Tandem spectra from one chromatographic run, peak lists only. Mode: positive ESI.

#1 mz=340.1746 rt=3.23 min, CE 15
Large: [315.089, 310.952, 296.124, 283.258, 282.789, 276.060, 271.190, 271.086, 255.952, 249.114, 243.867, 234.954, 226.153, 225.963, 223.127, 217.866, 216.126, 205.186, 203.077, 198.022, 195.020, 195.005, 193.144, 165.101, 164.070, 151.819, 151.145, 151.077, 149.941, 148.114, 139.010, 137.013, 120.007, 119.892, 114.023, 107.010]

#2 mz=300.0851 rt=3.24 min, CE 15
Large: [267.092, 258.105, 257.111, 255.072, 248.104, 244.990, 243.116, 240.955, 237.079, 232.076, 212.075, 208.886, 207.876, 204.076, 199.082, 198.019, 191.071, 179.151, 177.058, 176.899, 174.074, 170.061, 162.986, 160.074, 155.017, 151.858, 147.017, 143.074, 142.072, 130.073, 130.064, 126.028, 125.097, 113.908, 104.048, 103.054]

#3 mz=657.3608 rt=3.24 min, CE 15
Small: [650.191, 626.560, 619.655, 619.516, 549.630, 535.853, 522.354, 517.675, 512.160, 510.231, 481.222, 467.903, 467.387, 456.080, 442.943, 441.399, 409.962, 400.254, 394.070, 390.974, 367.998, 344.992, 343.118, 337.963, 310.132, 298.281, 295.095, 269.921, 267.087, 243.229, 243.032, 233.128, 207.892, 171.030, 167.026]
Large: [657.362]

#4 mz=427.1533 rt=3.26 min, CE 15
Small: [137.095]
Large: [392.136, 385.028, 358.075, 343.138, 336.989, 327.016, 317.102, 316.261, 304.059, 303.129, 298.787, 277.099, 271.050, 254.928, 253.089, 252.066, 252.040, 251.125, 250.263, 250.111, 245.008, 243.068, 242.962, 242.865, 239.020, 233.163, 230.157, 198.038, 196.948, 178.011, 165.094, 165.075, 155.085, 141.016, 131.086]

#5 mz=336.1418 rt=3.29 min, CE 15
Small: [336.139, 330.282, 321.118, 295.186, 279.055, 277.068, 276.905, 275.013, 273.097, 265.139, 259.056, 258.891, 237.796, 224.087, 218.218, 213.923, 213.055, 206.115, 193.051, 193.045, 192.147, 188.859, 183.805, 172.000, 155.003, 153.022, 149.962, 147.044, 144.101, 131.050, 126.971, 126.950, 126.023, 120.080]
Large: [175.039, 125.023]

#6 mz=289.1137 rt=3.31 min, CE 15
Large: [289.117, 278.205, 271.201, 265.102, 261.954, 248.028, 247.101, 243.075, 242.067, 229.975, 229.094, 229.009, 228.100, 213.870, 207.977, 202.100, 202.054, 198.024, 196.102, 188.067, 165.092, 164.059, 163.945, 160.969, 160.072, 157.011, 155.023, 147.043, 145.980, 131.073, 130.067, 129.067, 128.058, 119.013, 118.014, 115.056]

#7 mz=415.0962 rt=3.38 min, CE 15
Large: [415.096, 397.082, 356.346, 305.079, 301.048, 296.160, 286.990, 280.951, 279.082, 265.049, 258.059, 253.039, 243.121, 242.117, 237.022, 225.129, 225.100, 206.087, 197.896, 188.229, 184.119, 178.978, 178.122, 177.022, 174.971, 172.086, 171.080, 163.041, 150.980, 144.098, 134.096, 131.052, 129.068, 120.082, 119.085, 101.046]

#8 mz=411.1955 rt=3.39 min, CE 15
Large: [411.195, 397.081, 379.193, 374.025, 352.993, 332.969, 331.861, 330.071, 317.129, 277.103, 274.025, 273.041, 261.040, 237.073, 236.169, 236.129, 235.162, 235.092, 233.112, 219.133, 219.071, 216.031, 213.093, 201.086, 199.016, 196.953, 183.082, 179.071, 175.987, 171.080, 161.006, 121.101, 118.071, 115.958, 112.076, 101.043]

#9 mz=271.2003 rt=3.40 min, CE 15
Small: [271.201, 230.878, 229.082, 213.111, 210.072, 209.998, 209.991, 207.983, 204.000, 201.070, 191.939, 189.947, 177.985, 172.930, 170.067, 156.038, 150.911, 147.080, 147.043, 144.973, 143.071, 131.048, 130.863, 130.051, 128.058, 119.016, 111.080]
Large: [233.015, 215.065, 194.976, 194.972, 191.987, 176.964, 170.961, 132.901, 120.972]

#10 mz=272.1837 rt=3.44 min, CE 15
Small: [256.137, 225.094, 219.982, 217.012, 213.047, 205.014, 201.085, 199.066, 194.971, 191.104, 190.974, 189.019, 183.053, 181.094, 173.993, 173.128, 173.057, 173.022, 157.101, 147.078, 147.012, 146.002, 141.073, 141.068, 136.039, 132.997, 131.082, 131.042, 125.958, 124.005, 117.068, 110.069, 102.092]
Large: [189.969, 175.955, 138.963]

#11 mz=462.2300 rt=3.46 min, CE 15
Small: [425.153, 401.110, 362.763, 353.152, 347.118, 327.053, 296.243, 289.069, 287.119, 286.999, 285.128, 272.074, 260.008, 251.125, 235.974, 231.040, 231.024, 226.026, 224.977, 223.978, 223.970, 215.050, 213.124, 209.004, 193.047, 190.083, 189.068, 183.994, 179.045, 172.003, 168.008, 165.970, 151.074, 129.069]
Large: [462.228, 261.064]

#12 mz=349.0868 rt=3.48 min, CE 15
Large: [321.976, 319.845, 291.152, 286.887, 277.026, 275.210, 265.978, 259.191, 256.853, 236.895, 226.817, 223.025, 210.049, 206.009, 202.084, 199.019, 190.087, 186.992, 184.009, 184.003, 178.016, 177.091, 175.027, 174.022, 170.993, 168.130, 161.072, 158.058, 158.020, 156.021, 151.948, 147.984, 147.010, 146.175, 115.054, 107.915]

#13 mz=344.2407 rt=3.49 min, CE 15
Small: [329.264, 325.231, 288.061, 283.985, 265.096, 242.084, 239.183, 232.038, 231.089, 224.134, 223.986, 215.039, 213.001, 210.025, 209.108, 188.071, 186.991, 183.034, 183.008, 172.070, 170.042, 163.059, 163.006, 151.073, 145.098, 133.903, 129.063, 126.969, 105.068]
Large: [344.242, 288.051, 202.015, 186.021, 147.114, 141.015, 120.080]

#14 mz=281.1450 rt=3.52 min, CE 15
Large: [223.979, 206.068, 203.052, 202.015, 201.994, 200.203, 200.001, 198.928, 195.830, 194.910, 192.000, 190.850, 187.999, 184.008, 183.028, 179.012, 178.015, 177.014, 176.959, 174.982, 174.099, 170.067, 170.057, 168.978, 153.034, 151.040, 151.018, 149.019, 146.056, 143.071, 138.964, 136.062, 124.048, 115.055, 113.984, 110.060]

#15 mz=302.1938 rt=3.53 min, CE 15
Large: [302.198, 299.059, 257.083, 256.116, 229.192, 228.883, 227.883, 221.078, 220.887, 212.082, 209.876, 209.869, 206.976, 203.094, 200.104, 199.086, 195.023, 193.096, 190.024, 177.015, 174.022, 166.934, 162.111, 160.004, 159.015, 155.082, 149.059, 144.102, 138.093, 137.094, 134.096, 132.104, 129.064, 115.054, 110.096, 108.080]

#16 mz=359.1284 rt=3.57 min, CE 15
Large: [359.126, 341.057, 306.000, 305.073, 303.097, 291.036, 289.971, 268.091, 262.128, 260.148, 255.033, 253.847, 245.909, 243.028, 237.055, 236.138, 233.959, 225.071, 219.048, 217.018, 216.047, 207.067, 204.106, 204.100, 192.157, 186.001, 183.036, 182.081, 171.079, 167.029, 166.992, 165.092, 151.995, 144.099, 112.052, 103.054]

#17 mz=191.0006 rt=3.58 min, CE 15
Large: [165.066, 163.060, 153.019, 152.065, 150.913, 150.048, 149.976, 135.089, 135.044, 131.076, 123.984, 123.045, 120.059, 116.934, 108.082, 107.050, 105.072, 105.033]

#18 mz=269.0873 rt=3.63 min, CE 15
Large: [261.961, 252.888, 251.177, 241.046, 241.031, 232.914, 232.018, 225.123, 225.116, 215.073, 213.083, 210.877, 203.828, 200.033, 194.925, 193.032, 190.870, 187.042, 185.007, 184.938, 184.899, 178.041, 167.080, 166.932, 159.012, 156.073, 156.010, 149.904, 147.040, 143.083, 132.903, 130.905, 124.841, 118.078, 116.931, 109.983]

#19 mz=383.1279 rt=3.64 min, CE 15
Large: [383.126, 365.679, 355.070, 341.937, 339.728, 300.975, 282.804, 281.156, 269.055, 264.157, 260.996, 259.133, 239.084, 230.045, 228.031, 227.945, 216.063, 211.133, 211.063, 209.116, 207.093, 203.050, 202.087, 195.024, 194.825, 191.942, 191.096, 182.070, 175.005, 166.961, 163.146, 153.996, 150.088, 144.957, 119.059, 105.066]

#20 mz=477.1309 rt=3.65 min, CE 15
Small: [441.187, 438.247, 414.413, 403.043, 369.000, 348.132, 347.042, 321.063, 313.783, 304.084, 304.040, 303.168, 302.112, 302.104, 301.138, 297.108, 286.147, 285.120, 284.031, 245.094, 243.081, 243.038, 223.095, 223.064, 220.078, 207.101, 194.020, 175.085, 147.981, 144.907, 139.956, 121.063, 117.054]
Large: [305.097, 301.100, 165.055]

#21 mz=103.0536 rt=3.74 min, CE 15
Small: [102.048]
Large: [103.054]

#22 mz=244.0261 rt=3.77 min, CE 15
Large: [234.940, 226.002, 214.064, 205.046, 200.172, 199.049, 195.008, 187.123, 186.133, 178.977, 177.088, 176.069, 173.975, 173.169, 171.010, 169.066, 166.019, 164.990, 157.105, 157.045, 152.061, 150.911, 150.051, 148.003, 144.080, 142.066, 141.069, 140.047, 132.057, 131.047, 130.074, 130.064, 128.060, 121.991, 115.053, 114.013]

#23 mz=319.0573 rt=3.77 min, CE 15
Large: [268.770, 263.312, 261.330, 259.084, 240.059, 233.067, 221.052, 220.850, 220.033, 214.111, 209.990, 202.122, 202.072, 202.031, 201.950, 200.881, 192.877, 191.988, 190.089, 187.003, 182.075, 178.122, 175.003, 174.090, 174.001, 173.032, 171.920, 170.998, 167.083, 159.015, 154.023, 141.066, 137.058, 132.997, 132.903, 108.959]

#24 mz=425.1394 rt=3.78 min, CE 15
Large: [425.142, 410.264, 383.169, 362.805, 355.138, 340.973, 319.086, 308.136, 307.054, 307.030, 286.074, 270.045, 268.983, 253.838, 253.135, 251.126, 247.163, 245.109, 236.042, 235.101, 231.102, 228.093, 212.944, 209.027, 207.102, 206.023, 204.962, 203.108, 198.991, 190.058, 189.092, 189.054, 188.084, 174.093, 165.053, 133.032]

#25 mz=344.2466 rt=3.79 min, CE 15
Large: [302.953, 284.963, 282.150, 281.152, 277.163, 271.895, 264.027, 262.981, 261.130, 241.993, 232.974, 227.885, 225.103, 225.022, 217.107, 216.076, 215.020, 215.010, 215.005, 205.061, 197.114, 189.016, 176.962, 171.087, 161.070, 160.078, 159.029, 157.096, 151.992, 151.074, 150.912, 143.084, 131.049, 119.016, 117.072, 103.054]

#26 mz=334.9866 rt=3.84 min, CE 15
Large: [292.116, 277.062, 276.161, 275.058, 267.028, 258.897, 256.130, 255.927, 254.990, 254.025, 253.013, 247.984, 243.983, 243.069, 240.951, 240.059, 221.823, 217.018, 216.944, 213.057, 212.994, 210.037, 209.023, 206.109, 204.831, 204.034, 203.884, 193.051, 188.860, 184.840, 179.984, 176.027, 139.967, 137.055, 132.006, 131.088]

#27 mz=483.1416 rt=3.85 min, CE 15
Small: [467.132, 411.732, 407.125, 392.023, 380.169, 366.812, 365.092, 356.785, 349.082, 343.025, 340.000, 331.112, 326.890, 309.168, 309.157, 306.100, 306.069, 281.097, 264.041, 232.999, 229.087, 177.055, 143.087, 131.071]
Large: [483.143, 478.239, 465.126, 447.116, 403.126, 347.044, 345.125, 344.021, 318.089, 309.071, 201.057, 119.006]

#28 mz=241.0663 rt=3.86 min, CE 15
Small: [201.238, 200.964, 197.137, 185.884, 134.912]
Large: [227.100, 198.066, 198.022, 190.930, 184.071, 182.908, 180.044, 175.931, 174.008, 172.086, 171.078, 171.011, 170.067, 169.978, 167.037, 165.054, 162.877, 160.993, 158.079, 158.022, 157.079, 145.075, 143.081, 138.001, 134.990, 132.996, 129.072, 110.978, 105.043, 103.052, 101.976]

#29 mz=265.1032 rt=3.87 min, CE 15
Large: [262.015, 244.091, 237.028, 236.115, 233.007, 231.013, 230.077, 227.951, 219.066, 218.080, 209.049, 209.044, 208.885, 197.132, 189.089, 186.186, 183.061, 181.033, 180.063, 179.085, 176.038, 174.901, 168.076, 166.929, 164.941, 163.050, 161.081, 154.074, 152.064, 151.075, 147.983, 137.004, 136.930, 132.901, 121.099, 114.960]

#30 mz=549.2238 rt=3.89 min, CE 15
Small: [524.809, 518.122, 517.496, 506.728, 426.176, 426.132, 407.156, 375.240, 375.203, 373.235, 373.227, 373.143, 362.821, 361.145, 351.226, 341.097, 334.881, 321.283, 315.056, 296.120, 292.253, 285.020, 244.743, 198.093, 180.099, 178.087, 171.193, 168.158, 150.938, 131.046, 127.091, 116.062]
Large: [549.225, 374.199, 373.200, 373.193]

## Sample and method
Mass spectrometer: Waters SYNAPT G2-S
